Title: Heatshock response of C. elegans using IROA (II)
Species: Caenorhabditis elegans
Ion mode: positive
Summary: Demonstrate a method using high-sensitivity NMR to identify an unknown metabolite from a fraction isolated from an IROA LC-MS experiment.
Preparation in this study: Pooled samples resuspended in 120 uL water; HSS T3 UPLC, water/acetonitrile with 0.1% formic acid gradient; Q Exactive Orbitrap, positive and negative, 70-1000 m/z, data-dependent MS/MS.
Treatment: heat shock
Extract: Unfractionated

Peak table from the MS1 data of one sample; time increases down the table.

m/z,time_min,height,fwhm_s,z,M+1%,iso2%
149.0234,8.98,8.3e6,3,1,8,-
223.0967,8.98,3.1e6,3,1,12,-
158.1541,9.00,1.8e6,4,-,-,-
144.9823,9.01,3.9e6,175,-,-,-
89.5067,9.01,3.1e6,2,-,-,-
110.5218,9.01,2.4e6,17,-,-,-
192.1384,9.02,1.4e7,3,1,13,-
195.1229,9.03,3.1e6,156,-,-,-
89.5067,9.04,3.4e6,3,-,-,-
244.2272,9.04,2.5e6,3,1,16,-
210.0763,9.04,1.9e6,3,1,11,-
146.9804,9.04,1.9e6,160,-,-,-
353.2300,9.05,1.9e6,3,1,18,-
285.2901,9.06,2.7e6,4,1,19,-
331.2479,9.06,2.3e6,3,1,20,-
268.1883,9.08,4.5e6,12,-,-,-
256.2634,9.08,1.9e6,12,-,-,-
81.5205,9.08,3.1e6,8,-,-,-
89.5067,9.08,2.8e6,4,-,-,-
109.1013,9.08,2.2e6,12,-,-,-
266.1517,9.09,4.6e6,9,1,13,-
230.2027,9.09,2.9e6,10,-,-,-
193.1589,9.10,1.3e7,11,-,-,-
212.1727,9.10,2.7e6,10,-,-,-
343.2955,9.11,1.5e7,4,1,20,3
229.1800,9.11,8.5e6,11,-,-,-
175.1483,9.11,5.8e6,11,1,16,-
365.2775,9.11,4.4e6,4,1,21,-
198.1853,9.11,2.7e6,3,1,11,-
194.1622,9.11,1.8e6,10,-,-,-
211.1694,9.12,1.8e7,11,-,-,-
195.1745,9.12,1.6e7,3,1,15,-
177.1639,9.12,1.4e7,3,1,13,-
213.1850,9.12,1.7e6,3,-,-,-
343.1881,9.14,1.6e7,3,1,15,2
274.1074,9.14,5.7e6,3,-,-,-
274.2741,9.14,4.6e6,5,1,16,-
275.1107,9.14,3.9e6,3,-,-,-
288.1543,9.14,3.6e6,3,-,-,-
365.1701,9.14,3.2e6,3,1,18,-
287.1510,9.14,2.8e6,3,-,-,-
289.1577,9.14,2.6e6,3,-,-,-
228.1845,9.14,2.0e6,11,-,-,-
635.3026,9.15,7.1e6,4,1,66,34
634.2993,9.15,5.1e6,4,-,-,-
301.2355,9.15,3.3e6,4,-,-,-
631.3289,9.15,2.6e6,4,1,62,28
655.4094,9.15,2.4e6,4,-,-,-
660.3865,9.15,2.4e6,4,-,-,-
630.3255,9.15,2.2e6,4,-,-,-
473.2496,9.15,2.2e6,4,-,-,-
661.3898,9.15,2.1e6,4,-,-,-
472.2462,9.15,2.0e6,4,-,-,-
659.3831,9.15,2.0e6,4,-,-,-
656.4125,9.15,1.9e6,4,1,51,-
300.2322,9.16,3.6e6,4,-,-,-
654.4059,9.16,2.5e6,4,-,-,-
653.4022,9.16,1.7e6,4,-,-,-
299.1854,9.17,1.9e6,5,1,18,-
301.2850,9.18,2.4e6,5,1,16,-
334.2225,9.18,2.2e6,5,1,15,-
305.2087,9.18,1.7e6,4,1,17,-
317.1960,9.18,4.7e6,5,-,-,-
339.1780,9.18,3.8e6,5,1,18,-
301.0753,9.19,4.7e6,3,1,19,-
244.1909,9.19,3.5e6,4,1,12,-
209.1538,9.19,2.2e6,4,-,-,-
110.5218,9.19,1.9e6,11,-,-,-
227.1644,9.21,3.6e6,5,1,14,-
230.2479,9.21,1.9e6,5,-,-,-
270.1255,9.24,1.6e7,3,1,16,35
429.3030,9.24,4.9e6,4,-,-,-
254.2791,9.24,3.4e6,4,-,-,-
430.3063,9.24,2.8e6,4,-,-,-
240.2321,9.24,2.4e6,4,-,-,-
252.2724,9.24,2.2e6,4,-,-,-
425.2894,9.24,1.8e6,4,-,-,-
428.2997,9.25,5.2e6,4,-,-,-
427.2963,9.25,4.1e6,4,-,-,-
253.2757,9.25,3.5e6,4,-,-,-
413.2493,9.25,2.6e6,4,1,45,16
255.2824,9.25,2.3e6,4,-,-,-
241.2354,9.25,1.6e6,4,-,-,-
412.2460,9.25,2.9e6,4,-,-,-
426.2929,9.25,2.7e6,4,-,-,-
242.2114,9.26,3.1e6,3,1,15,-
278.2478,9.26,4.4e6,5,-,-,-
638.4020,9.26,4.4e6,6,1,42,-
614.3213,9.26,3.9e6,5,1,43,18
279.2511,9.26,3.6e6,5,-,-,-
295.3047,9.26,3.2e6,5,-,-,-
296.3080,9.26,2.5e6,5,-,-,-
451.2649,9.26,2.1e6,5,-,-,-
469.3251,9.26,1.7e6,5,-,-,-
442.3063,9.27,6.5e6,5,-,-,-
424.2459,9.27,6.2e6,5,-,-,-
441.3029,9.27,6.1e6,5,-,-,-
613.3180,9.27,5.7e6,5,-,-,-
612.3146,9.27,4.8e6,5,-,-,-
637.3985,9.27,4.7e6,5,-,-,-
636.3945,9.27,4.5e6,5,-,-,-
440.2996,9.27,4.2e6,5,-,-,-
635.3917,9.27,3.5e6,5,-,-,-
294.3013,9.27,2.8e6,5,-,-,-
634.3884,9.27,2.6e6,5,-,-,-
439.2962,9.27,2.5e6,5,-,-,-
450.2616,9.27,2.3e6,4,-,-,-
293.2979,9.27,2.0e6,5,-,-,-
280.2545,9.27,1.8e6,5,1,31,-
633.3851,9.27,1.7e6,5,-,-,-
470.3274,9.27,1.7e6,5,-,-,-
425.2493,9.27,4.9e6,5,1,44,18
268.2858,9.27,3.7e6,5,-,-,-
266.2791,9.27,3.3e6,5,-,-,-
265.2758,9.27,1.8e6,5,-,-,-
443.3096,9.28,5.0e6,5,-,-,-
252.2321,9.28,4.4e6,5,-,-,-
267.2824,9.28,4.0e6,5,-,-,-
253.2355,9.28,2.9e6,5,-,-,-
254.2388,9.28,2.0e6,5,-,-,-
293.1089,9.28,2.5e6,3,1,24,-
223.1693,9.30,6.0e6,3,1,15,-
216.1959,9.30,1.9e6,3,-,-,-
262.1778,9.31,9.3e6,3,1,14,-
267.2511,9.31,6.6e6,7,-,-,-
282.3014,9.31,4.7e6,6,-,-,-
621.3850,9.31,3.4e6,6,-,-,-
456.3220,9.31,2.9e6,6,-,-,-
620.3812,9.31,2.1e6,6,-,-,-
601.3179,9.31,1.2e7,6,-,-,-
600.3147,9.31,9.3e6,7,-,-,-
602.3213,9.31,7.7e6,6,1,44,16
624.3950,9.31,7.4e6,6,-,-,-
623.3917,9.31,6.8e6,6,-,-,-
625.3984,9.31,6.3e6,6,1,49,4
622.3883,9.31,4.8e6,6,-,-,-
439.2650,9.31,4.8e6,6,1,42,15
438.2617,9.31,4.6e6,6,-,-,-
281.2981,9.31,4.4e6,6,-,-,-
283.3048,9.31,4.3e6,6,-,-,-
457.3253,9.31,3.4e6,6,-,-,-
268.2544,9.31,2.9e6,6,-,-,-
280.2947,9.31,2.6e6,6,-,-,-
458.3286,9.31,2.3e6,6,-,-,-
455.3187,9.31,2.1e6,6,-,-,-
266.2478,9.32,7.8e6,6,-,-,-
102.0339,9.35,1.9e7,2,-,-,-
109.1013,9.35,2.8e6,6,1,11,-
127.1118,9.35,2.0e6,5,-,-,-
244.2636,9.36,7.9e6,6,1,17,-
81.5205,9.36,2.2e6,2,-,-,-
195.1745,9.39,2.9e6,4,1,16,-
269.2112,9.39,1.9e6,10,1,20,-
177.1639,9.39,1.8e6,4,1,15,-
272.2222,9.40,3.1e6,4,1,16,-
254.2116,9.40,1.9e6,4,1,20,-
249.2062,9.42,3.3e6,5,1,15,-
110.5218,9.42,1.7e6,22,-,-,-
250.1778,9.42,1.6e6,17,-,-,-
172.1697,9.45,1.1e7,3,1,11,-
255.1592,9.47,2.7e6,3,1,15,-
89.5068,9.48,2.4e6,5,-,-,-
256.2635,9.50,4.0e6,6,1,19,-
89.5067,9.50,2.5e6,5,-,-,-
200.2374,9.51,2.3e6,10,-,-,-
225.1485,9.51,1.7e6,3,1,14,-
157.1199,9.51,2.1e6,3,-,-,-
177.1638,9.51,2.0e6,3,1,14,-
195.1744,9.52,1.6e6,4,1,12,-
216.1383,9.53,1.6e7,3,1,16,-
209.1537,9.53,8.6e6,3,1,12,-
425.1569,9.53,1.9e6,3,1,23,-
403.1751,9.53,1.7e6,3,1,20,-
167.0129,9.54,1.4e7,23,1,6,-
81.5205,9.54,3.1e6,15,-,-,-
100.0578,9.55,3.2e6,4,-,-,-
157.1201,9.56,9.4e6,4,1,8,7
115.0936,9.56,3.2e6,4,-,-,-
89.5067,9.58,1.9e6,1,-,-,-
89.5067,9.60,2.0e6,4,-,-,-
171.1381,9.61,3.1e6,4,1,11,-
277.2011,9.62,3.4e6,3,1,13,-
294.2276,9.62,3.0e6,3,-,-,-
299.1830,9.62,1.7e6,3,1,15,-
488.3395,9.63,2.2e6,4,-,-,-
487.3360,9.63,2.2e6,4,-,-,-
489.3430,9.63,1.7e6,4,-,-,-
486.3328,9.63,1.6e6,4,-,-,-
304.2847,9.64,3.3e6,5,1,18,-
81.5205,9.64,2.2e6,1,-,-,-
230.2480,9.65,3.6e6,5,1,15,-
81.5205,9.66,2.4e6,11,-,-,-
376.3468,9.66,2.7e6,5,-,-,-
375.3435,9.67,3.9e6,5,-,-,-
356.2797,9.67,3.5e6,5,-,-,-
374.3401,9.67,3.3e6,5,-,-,-
357.2831,9.67,3.2e6,5,-,-,-
373.3369,9.67,1.9e6,5,-,-,-
256.1909,9.68,2.0e6,3,1,17,-
265.1049,9.68,2.1e6,3,1,13,-
